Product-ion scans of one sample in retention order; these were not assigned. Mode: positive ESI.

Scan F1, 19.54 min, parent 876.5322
MZ,intensity
105.073,100
106.077,79
107.105,48
121.070,99
431.945,47
443.285,47
459.242,71
460.184,52
464.362,60
490.303,52
493.336,47
574.339,52
576.336,57
645.169,53

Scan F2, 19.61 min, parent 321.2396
MZ,intensity
108.070,8
118.065,6
119.107,6
267.147,6
269.149,11
282.315,6
285.265,6
293.252,7
301.210,13
301.295,6
302.228,8
305.223,9
319.221,17
321.236,100

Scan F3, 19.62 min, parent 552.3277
MZ,intensity
109.099,48
130.055,32
146.056,65
276.110,27
335.139,66
359.093,29
385.243,100
386.230,28
400.125,30
463.190,27
480.333,26
533.324,27
534.377,58
549.338,60

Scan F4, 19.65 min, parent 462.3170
MZ,intensity
107.079,7
295.202,6
319.235,12
320.237,6
337.253,50
355.258,23
412.279,17
414.342,6
426.299,42
427.305,13
444.308,100
445.312,34
446.302,7
460.321,9

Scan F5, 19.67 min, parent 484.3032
MZ,intensity
91.050,3
103.055,3
119.019,3
250.151,3
278.150,2
324.128,3
341.297,6
466.298,27
467.296,10
468.308,3
469.289,4
482.285,3
482.724,3
484.305,100

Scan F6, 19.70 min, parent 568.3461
MZ,intensity
103.050,11
105.069,81
121.065,33
269.160,17
270.150,12
313.175,25
447.255,63
448.268,21
463.268,10
534.391,13
551.323,100
552.329,35
553.354,14
568.341,57

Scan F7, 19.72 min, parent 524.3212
MZ,intensity
105.069,67
119.084,16
121.062,13
133.091,15
269.143,16
353.241,14
371.254,20
403.232,100
404.230,19
491.341,10
507.296,55
508.300,14
509.334,15
524.324,23

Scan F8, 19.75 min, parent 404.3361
MZ,intensity
91.054,9
97.053,5
117.061,8
130.081,7
288.087,6
335.236,11
336.240,6
351.243,6
353.244,68
371.258,37
372.250,5
386.317,9
387.321,6
404.339,100

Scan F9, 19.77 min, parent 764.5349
MZ,intensity
288.244,18
316.107,14
332.107,14
340.165,16
357.270,16
378.295,14
399.145,14
401.208,16
459.276,20
475.278,20
746.420,17
747.473,18
762.577,30
764.527,100

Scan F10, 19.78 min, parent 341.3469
MZ,intensity
95.003,2
95.083,2
105.068,2
109.106,3
116.061,2
117.061,2
125.071,2
130.072,2
273.018,2
295.990,2
296.294,100
297.296,22
321.148,2
327.057,2

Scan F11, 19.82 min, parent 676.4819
MZ,intensity
95.084,36
120.040,29
284.070,30
285.113,33
286.303,48
299.172,36
343.160,29
371.234,40
400.148,37
424.262,28
659.446,100
660.217,28
673.457,43
674.501,75

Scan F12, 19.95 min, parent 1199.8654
MZ,intensity
357.273,6
358.269,2
373.276,2
409.297,4
415.281,100
416.284,25
417.286,4
433.288,8
434.294,2
456.309,7
802.593,2
807.570,52
808.577,26
809.574,7

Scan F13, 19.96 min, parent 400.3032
MZ,intensity
95.083,13
105.064,22
336.289,100
337.290,12
339.276,13
354.299,47
357.269,12
363.273,12
365.285,16
370.116,12
382.311,19
383.294,24
398.347,51
400.301,20

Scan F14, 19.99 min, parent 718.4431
MZ,intensity
262.133,1
280.144,35
281.149,7
326.150,100
327.152,20
328.159,3

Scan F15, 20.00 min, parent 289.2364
MZ,intensity
93.071,30
97.063,30
105.070,99
107.082,100
117.057,69
120.084,21
121.106,49
130.076,34
141.066,31
149.135,22
261.065,7
271.125,31
271.269,16
273.234,28

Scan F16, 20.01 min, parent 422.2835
MZ,intensity
91.046,7
105.075,7
260.195,7
322.219,7
353.242,18
369.265,10
371.238,14
384.316,14
387.244,8
389.242,9
403.254,7
404.204,9
420.248,11
422.285,100

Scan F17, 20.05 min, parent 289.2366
MZ,intensity
91.047,45
98.059,44
103.052,35
105.071,76
106.060,44
107.091,100
109.095,84
113.094,45
117.049,34
119.084,34
133.105,34
142.083,36
167.071,40
273.184,50

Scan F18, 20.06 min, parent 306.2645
MZ,intensity
93.069,22
109.067,14
121.927,26
130.092,29
145.121,100
259.182,31
261.917,28
263.105,26
269.249,23
277.046,19
285.118,25
288.200,14
289.181,14
304.306,30

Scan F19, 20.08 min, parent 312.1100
MZ,intensity
105.029,2
133.089,1
140.050,15
141.077,2
167.059,6
167.134,2
168.075,1
185.074,4
259.210,1
279.216,2
282.146,2
295.082,1
295.268,1
312.114,100

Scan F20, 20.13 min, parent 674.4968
MZ,intensity
91.047,11
274.080,11
291.220,35
292.223,11
337.240,12
397.335,11
407.287,23
447.302,14
483.338,15
657.474,41
658.490,25
659.465,19
672.393,26
674.499,100

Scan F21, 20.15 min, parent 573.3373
MZ,intensity
98.002,5
121.020,6
126.035,9
283.088,5
302.115,15
335.124,5
371.274,5
377.122,7
465.285,6
479.282,7
555.318,26
570.276,5
571.337,6
573.338,100

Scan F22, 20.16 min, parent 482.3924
MZ,intensity
98.094,8
105.071,2
126.013,3
337.319,2
353.227,2
364.289,2
380.329,38
381.334,13
382.344,3
411.282,3
429.312,3
463.293,6
466.306,2
482.398,100

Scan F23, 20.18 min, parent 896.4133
MZ,intensity
201.994,72
276.141,92
327.144,87
335.174,89
346.169,79
354.307,72
385.132,90
413.320,71
417.310,72
445.260,72
451.231,100
465.344,74
478.341,84
482.389,71

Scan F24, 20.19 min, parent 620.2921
MZ,intensity
109.099,64
130.042,39
131.071,52
335.138,55
336.150,43
345.148,46
352.299,36
365.143,100
431.172,58
432.191,63
569.228,42
585.289,36
618.373,54
620.295,64

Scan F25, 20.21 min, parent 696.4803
MZ,intensity
274.085,80
278.167,70
305.089,100
310.272,69
312.107,87
316.103,69
317.092,89
380.330,71
398.346,64
481.312,69
583.439,85
682.457,64
693.378,90
694.391,73

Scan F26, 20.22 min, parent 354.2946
MZ,intensity
94.042,34
107.088,36
109.108,52
121.104,35
131.077,30
145.100,33
182.064,31
287.216,33
292.225,39
296.313,100
308.970,33
313.191,33
339.118,58
340.125,33

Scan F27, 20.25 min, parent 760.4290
MZ,intensity
99.042,4
109.033,4
341.198,6
357.268,3
365.252,5
383.280,18
384.276,6
401.290,100
402.294,26
403.285,8
404.311,3
563.349,4
758.358,3
758.529,6

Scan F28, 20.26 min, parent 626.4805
MZ,intensity
105.062,56
144.046,57
145.120,99
270.028,50
279.081,43
319.221,55
321.115,55
355.131,48
368.134,49
415.269,100
416.282,55
607.270,55
624.202,45
624.421,67

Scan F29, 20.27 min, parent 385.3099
MZ,intensity
91.053,7
105.078,6
107.080,8
109.100,9
119.084,10
283.207,7
284.223,5
341.169,11
349.272,8
365.112,7
367.303,35
382.240,8
383.250,16
385.311,100

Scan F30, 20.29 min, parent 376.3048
MZ,intensity
91.048,21
93.065,10
95.081,45
97.060,21
105.070,46
107.084,71
108.084,15
109.100,35
119.084,20
121.099,20
133.106,9
135.117,52
357.280,100
358.276,28

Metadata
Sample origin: Bacteria (unidentified marine isolate)
MS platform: micrOTOF-Q II
Insecticidal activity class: C
Material: bacterial culture extract
Medium: A1 liquid medium
Method: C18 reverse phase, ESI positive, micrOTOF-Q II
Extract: ethyl acetate
Title: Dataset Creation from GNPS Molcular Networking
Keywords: Marine, Bacteria
